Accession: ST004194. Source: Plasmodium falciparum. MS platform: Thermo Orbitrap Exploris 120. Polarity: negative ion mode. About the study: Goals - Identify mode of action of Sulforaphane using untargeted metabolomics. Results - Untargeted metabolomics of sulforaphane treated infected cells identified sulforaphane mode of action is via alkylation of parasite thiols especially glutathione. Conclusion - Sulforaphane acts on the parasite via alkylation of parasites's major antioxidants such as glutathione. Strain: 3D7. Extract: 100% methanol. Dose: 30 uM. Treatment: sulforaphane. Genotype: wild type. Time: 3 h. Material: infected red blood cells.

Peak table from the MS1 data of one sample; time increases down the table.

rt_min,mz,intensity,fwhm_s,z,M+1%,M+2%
5.97,405.263,8.0e4,37,-,-,-
5.97,255.124,6.9e4,5,-,-,-
5.97,690.508,6.4e4,11,-,-,-
5.97,401.256,5.8e4,17,-,-,-
5.97,697.482,5.7e4,6,-,-,-
5.98,255.088,5.8e4,8,-,-,-
6.00,285.134,1.3e5,56,-,-,-
6.00,836.597,9.6e4,11,-,-,-
6.00,339.185,8.7e4,24,-,-,-
6.00,251.096,7.1e4,50,-,-,-
6.00,144.992,5.8e4,36,-,-,-
6.01,806.556,1.9e5,18,-,-,-
6.01,691.458,1.9e5,30,-,-,-
6.01,293.206,1.0e5,19,-,-,-
6.01,199.145,9.9e4,34,-,-,-
6.01,229.181,6.0e4,8,-,-,-
6.03,235.121,5.6e5,55,1,16,-
6.03,677.442,3.4e5,38,-,-,-
6.03,495.323,1.8e5,34,-,-,-
6.03,90.060,1.2e5,59,-,-,-
6.03,207.139,1.0e5,41,-,-,-
6.03,115.004,9.4e4,19,-,-,-
6.03,496.307,9.4e4,33,-,-,-
6.03,883.535,9.2e4,68,-,-,-
6.03,293.187,9.1e4,7,-,-,-
6.03,93.021,8.9e4,21,-,-,-
6.03,277.194,8.4e4,15,-,-,-
6.03,700.565,7.9e4,15,-,-,-
6.03,803.564,7.4e4,7,-,-,-
6.03,850.555,7.4e4,16,-,-,-
6.03,262.145,7.3e4,49,-,-,-
6.03,314.140,7.0e4,39,-,-,-
6.05,400.253,3.7e5,41,-,-,-
6.05,327.181,3.6e5,22,1,24,-
6.05,885.550,2.4e5,78,-,-,-
6.05,295.182,2.0e5,45,-,-,-
6.05,782.498,1.9e5,50,-,-,-
6.05,205.867,1.7e5,18,-,-,-
6.05,792.539,1.7e5,17,-,-,-
6.05,845.575,1.6e5,18,-,-,-
6.05,116.072,6.1e4,9,-,-,-
6.06,111.000,1.8e5,108,-,-,-
6.06,267.109,1.6e5,27,-,-,-
6.06,183.992,1.3e5,10,-,-,-
6.06,807.560,1.1e5,16,-,-,-
6.06,957.694,9.7e4,7,-,-,-
6.06,235.134,7.2e4,36,-,-,-
6.06,900.689,6.5e4,5,-,-,-
6.08,784.514,5.5e5,49,1,55,-
6.08,808.514,4.6e5,58,1,52,-
6.08,838.561,4.5e5,59,1,44,-
6.08,87.617,3.0e5,35,-,-,-
6.08,845.640,3.0e5,14,-,-,-
6.08,761.545,2.4e5,9,1,57,-
6.08,758.498,2.2e5,45,-,-,-
6.08,808.572,1.8e5,14,-,-,-
6.08,748.528,1.6e5,14,-,-,-
6.08,391.297,1.5e5,32,-,-,-
6.08,91.287,1.3e5,18,-,-,-
6.08,859.535,1.3e5,53,-,-,-
6.08,747.565,1.3e5,13,-,-,-
6.08,872.603,1.3e5,12,-,-,-
6.08,729.562,1.1e5,10,-,-,-
6.08,87.393,9.2e4,46,-,-,-
6.08,199.007,9.1e4,7,-,-,-
6.08,311.169,8.8e4,55,-,-,-
6.08,816.540,7.9e4,15,-,-,-
6.08,772.514,7.8e4,5,-,-,-
6.08,317.139,7.6e4,39,-,-,-
6.08,675.487,7.1e4,11,-,-,-
6.09,750.546,6.1e5,14,-,-,-
6.09,877.693,4.9e5,14,-,-,-
6.09,265.148,3.9e5,64,-,-,-
6.09,872.658,3.1e5,15,-,-,-
6.09,901.702,2.7e5,12,1,59,-
6.09,97.076,2.1e5,13,-,-,-
6.09,325.156,1.7e5,24,-,-,-
6.09,439.329,1.6e5,8,-,-,-
6.09,145.087,1.5e5,8,-,-,-
6.09,776.561,1.5e5,13,-,-,-
6.09,886.554,1.5e5,14,1,84,-
6.09,97.299,1.2e5,11,-,-,-
6.09,87.729,1.2e5,27,-,-,-
6.09,84.952,1.1e5,10,-,-,-
6.09,82.729,1.0e5,5,-,-,-
6.09,320.235,8.5e4,31,-,-,-
6.09,723.516,7.5e4,9,-,-,-
6.09,251.096,7.4e4,5,-,-,-
6.09,88.285,7.3e4,10,-,-,-
6.09,387.186,7.1e4,5,-,-,-
6.09,270.208,6.6e4,9,-,-,-
6.11,823.591,5.3e5,15,1,34,-
6.11,749.547,3.5e5,9,-,-,-
6.11,192.584,2.8e5,7,-,-,-
6.11,792.557,2.5e5,8,-,-,-
6.11,774.528,2.4e5,34,1,39,-
6.11,116.929,1.8e5,16,-,-,-
6.11,94.290,1.8e5,19,-,-,-
6.11,132.992,1.7e5,17,-,-,-
6.11,859.655,1.5e5,11,1,75,-
